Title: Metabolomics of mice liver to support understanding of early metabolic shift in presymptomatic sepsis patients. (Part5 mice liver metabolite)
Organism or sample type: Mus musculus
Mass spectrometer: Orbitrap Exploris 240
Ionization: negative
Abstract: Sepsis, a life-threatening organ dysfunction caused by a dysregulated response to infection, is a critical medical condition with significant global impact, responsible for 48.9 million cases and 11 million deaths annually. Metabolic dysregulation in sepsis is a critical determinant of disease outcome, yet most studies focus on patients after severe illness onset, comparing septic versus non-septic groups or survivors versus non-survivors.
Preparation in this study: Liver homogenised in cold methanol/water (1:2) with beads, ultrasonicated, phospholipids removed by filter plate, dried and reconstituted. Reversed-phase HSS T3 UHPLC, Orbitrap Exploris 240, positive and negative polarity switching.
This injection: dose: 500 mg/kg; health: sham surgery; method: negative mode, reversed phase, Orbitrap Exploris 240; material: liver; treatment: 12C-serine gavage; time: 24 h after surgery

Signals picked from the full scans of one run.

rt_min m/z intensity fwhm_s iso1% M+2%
8.01 199.900 3.9e4 25 - -
8.01 241.914 3.9e4 11 - -
8.03 331.249 2.7e5 3 - -
8.03 121.905 5.4e4 10 - -
8.03 198.932 5.1e4 69 - -
8.03 463.967 4.6e4 5 - -
8.04 473.996 1.2e5 7 36 -
8.04 437.222 4.0e4 8 - -
8.05 429.988 1.9e5 3 - -
8.05 419.959 1.3e5 3 - -
8.05 194.082 7.5e4 3 - -
8.05 102.934 7.2e4 11 - -
8.05 373.953 4.5e4 3 - -
8.05 544.818 4.3e4 74 - -
8.05 539.825 3.7e4 15 - -
8.06 243.160 1.7e5 3 - -
8.06 151.884 7.7e4 61 - -
8.06 754.740 5.8e4 32 - -
8.06 576.862 3.9e4 59 - -
8.07 462.889 9.3e4 14 40 -
8.07 393.894 5.6e4 19 - -
8.07 458.862 3.8e4 39 - -
8.08 159.916 1.6e5 66 - -
8.08 602.792 9.9e4 47 - -
8.08 435.206 8.9e4 3 - -
8.08 476.830 5.4e4 48 - -
8.08 526.851 5.2e4 54 - -
8.09 601.323 9.6e4 3 - -
8.09 487.994 6.1e4 3 - -
8.09 294.869 3.8e4 64 - -
8.09 100.953 3.7e4 42 - -
8.10 344.038 1.5e5 3 - -
8.10 608.809 1.2e5 77 - -
8.11 380.015 2.4e5 3 - -
8.11 334.010 1.5e5 3 - -
8.11 227.165 1.5e5 4 - -
8.11 336.025 9.4e4 4 - -
8.11 382.012 7.7e4 3 - -
8.11 394.085 6.6e4 3 - -
8.11 369.986 5.2e4 3 - -
